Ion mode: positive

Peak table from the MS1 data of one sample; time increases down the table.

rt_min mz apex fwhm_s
15.50 714.641 1.6e1 3
15.50 470.439 1.5e1 5
15.51 538.501 6.8e1 11
15.51 182.964 5.7e1 9
15.51 549.474 3.1e1 6
15.51 607.546 3.1e1 5
15.51 484.462 2.4e1 4
15.52 562.495 6.2e1 10
15.52 652.622 3.6e1 9
15.53 101.011 2.5e1 11
15.53 558.462 2.5e1 6
15.53 675.607 2.0e1 5
15.53 514.484 1.9e1 7
15.53 509.438 1.6e1 2
15.53 591.514 3.5e1 5
15.53 563.490 3.1e1 5
15.53 589.508 3.1e1 6
15.53 542.527 2.4e1 5
15.53 480.411 2.0e1 3
15.53 455.249 1.8e1 3
15.54 590.522 7.0e1 8
15.54 606.551 6.0e1 22
15.54 646.583 4.6e1 6
15.54 553.507 3.7e1 11
15.54 427.270 3.1e1 13
15.54 615.513 2.5e1 6
15.54 583.554 2.5e1 5
15.54 117.967 1.7e1 12
15.54 136.024 1.6e1 4
15.54 698.591 1.6e1 3
15.54 708.672 1.4e1 4
15.55 608.561 6.2e1 5
15.55 522.465 5.3e1 7
15.55 526.499 5.0e1 8
15.55 471.218 4.7e1 12
15.55 531.233 4.1e1 6
15.55 684.574 2.3e1 4
15.55 682.581 1.5e1 5
15.56 576.508 6.2e1 13
15.56 622.570 5.8e1 9
15.56 630.552 3.7e1 5
15.56 633.565 3.4e1 15
15.56 652.612 3.3e1 8
15.56 619.548 2.8e1 7
15.56 659.572 2.7e1 5
15.56 597.568 2.7e1 8
15.56 284.905 2.6e1 6
15.56 726.594 1.6e1 3
15.57 140.995 6.3e1 13
15.57 630.544 3.9e1 14
15.57 672.588 3.3e1 13
15.58 554.521 6.1e1 10
15.58 662.613 4.6e1 5
15.58 647.571 3.4e1 5
15.58 506.431 3.0e1 7
15.58 509.454 2.1e1 3
15.58 495.439 2.0e1 4
15.58 576.501 6.5e1 5
15.58 618.549 5.3e1 8
15.58 616.362 4.3e1 6
15.58 625.591 2.5e1 6
15.58 467.253 2.2e1 2
15.58 696.601 1.6e1 6
15.59 606.557 6.9e1 4
15.59 620.570 6.6e1 9
15.59 650.603 5.7e1 5
15.59 582.548 5.2e1 9
15.59 383.240 4.2e1 6
15.59 615.361 3.8e1 3
15.59 649.353 2.7e1 5
15.59 628.538 2.6e1 5
15.59 181.120 2.2e1 5
15.59 528.513 2.2e1 5
15.60 566.524 7.7e1 22
15.60 604.531 6.1e1 8
15.60 596.574 4.7e1 4
15.60 602.512 4.3e1 6
15.60 660.575 4.2e1 9
15.60 581.543 3.5e1 7
15.60 686.601 3.3e1 10
15.60 313.265 3.3e1 6
15.60 674.615 3.0e1 3
15.60 670.585 2.2e1 7
15.61 633.366 4.4e1 6
15.61 565.503 3.9e1 7
15.61 593.537 3.7e1 5
15.61 609.588 3.3e1 5
15.61 678.629 2.8e1 8
15.62 616.540 6.0e1 16
15.62 243.877 5.2e1 20
15.62 494.442 2.9e1 7
15.62 500.485 2.6e1 5
15.62 114.017 1.8e1 13
15.63 144.987 4.8e1 4
15.63 598.464 2.3e1 3
15.63 573.493 1.6e1 4
15.64 552.515 7.0e1 6
15.64 648.596 5.4e1 18
15.64 546.457 4.3e1 7
15.64 937.494 4.1e1 6
15.64 563.498 3.7e1 8
15.64 525.487 3.3e1 5
15.64 229.140 2.4e1 3
15.64 504.429 1.8e1 5
15.64 731.643 1.3e1 4
15.64 568.542 6.1e1 13
15.64 577.511 3.7e1 14
15.64 537.479 3.6e1 19
15.64 498.469 3.3e1 8
15.64 586.493 3.1e1 9
15.64 649.609 2.9e1 5
15.65 610.570 5.2e1 10
15.65 715.127 2.3e1 9
15.65 507.445 1.7e1 8
15.66 338.324 6.8e1 9
15.66 522.461 5.7e1 6
15.66 621.569 3.4e1 5
15.66 765.403 3.1e1 7
15.66 635.572 2.7e1 10
15.66 597.562 2.3e1 4
15.66 629.517 2.1e1 2
15.66 618.367 1.9e1 5
15.67 406.307 4.5e1 13
15.67 545.302 3.6e1 5
15.67 663.601 3.3e1 5
15.67 684.591 3.2e1 5
15.67 639.327 1.9e1 2
15.68 566.526 8.1e1 5
15.68 524.480 6.8e1 22
15.68 510.469 5.8e1 16
15.68 574.486 5.7e1 16
15.68 610.582 5.6e1 9
15.68 182.965 5.2e1 6
15.68 624.586 5.1e1 18
15.68 567.525 4.9e1 16
15.68 512.478 4.3e1 13
15.68 600.504 3.2e1 5
15.68 601.496 3.1e1 4
15.68 589.508 3.1e1 6
15.68 482.432 2.8e1 11
15.68 938.502 2.7e1 13
15.68 478.403 1.4e1 4
15.69 636.587 6.1e1 6
15.69 937.511 4.7e1 7
15.69 145.956 4.3e1 6
15.69 698.597 2.5e1 8
15.69 716.646 2.2e1 10
15.69 141.954 2.1e1 6
15.69 229.132 1.6e1 4
15.69 578.520 8.3e1 22
15.69 534.464 5.2e1 14
15.69 520.446 3.4e1 5
15.70 550.492 7.7e1 27
15.70 602.524 6.4e1 7
15.70 630.545 5.2e1 5
15.70 617.532 4.1e1 4
15.70 529.329 4.0e1 11
15.70 165.989 2.9e1 6
15.70 645.560 2.5e1 5
15.70 621.394 1.9e1 3
15.70 518.432 1.8e1 7
15.70 687.615 1.5e1 4
15.71 648.584 6.2e1 14
15.71 141.986 5.3e1 6
15.71 581.527 4.6e1 9
15.71 508.455 3.7e1 7
15.72 579.524 4.5e1 13
15.72 666.631 3.4e1 7
15.72 678.646 3.3e1 6
15.72 659.577 2.4e1 5
15.72 468.405 1.6e1 5
15.73 642.556 3.5e1 5
15.73 531.234 2.2e1 11
15.74 588.504 5.9e1 12
15.74 548.479 5.7e1 15
15.74 623.576 3.9e1 5
15.74 631.543 3.7e1 7
15.74 658.554 3.5e1 3
15.74 661.588 2.5e1 5
15.74 687.592 2.2e1 3
15.74 643.548 2.0e1 4
15.74 102.133 1.5e1 12
15.74 138.977 1.5e1 7
15.75 554.517 7.7e1 12
15.75 620.558 6.9e1 6
15.75 614.496 3.5e1 3
15.75 186.979 3.4e1 8
15.75 670.573 3.2e1 6
15.75 527.508 2.1e1 4
15.75 102.130 1.7e1 4
15.75 547.455 1.5e1 3
15.75 519.426 1.4e1 4
15.75 618.552 6.9e1 6
15.75 582.561 6.1e1 4
15.75 182.961 4.6e1 5
15.75 605.537 4.4e1 8
15.75 690.627 3.8e1 4
15.75 635.574 3.6e1 10
15.75 575.497 2.7e1 6
15.75 627.518 2.1e1 6
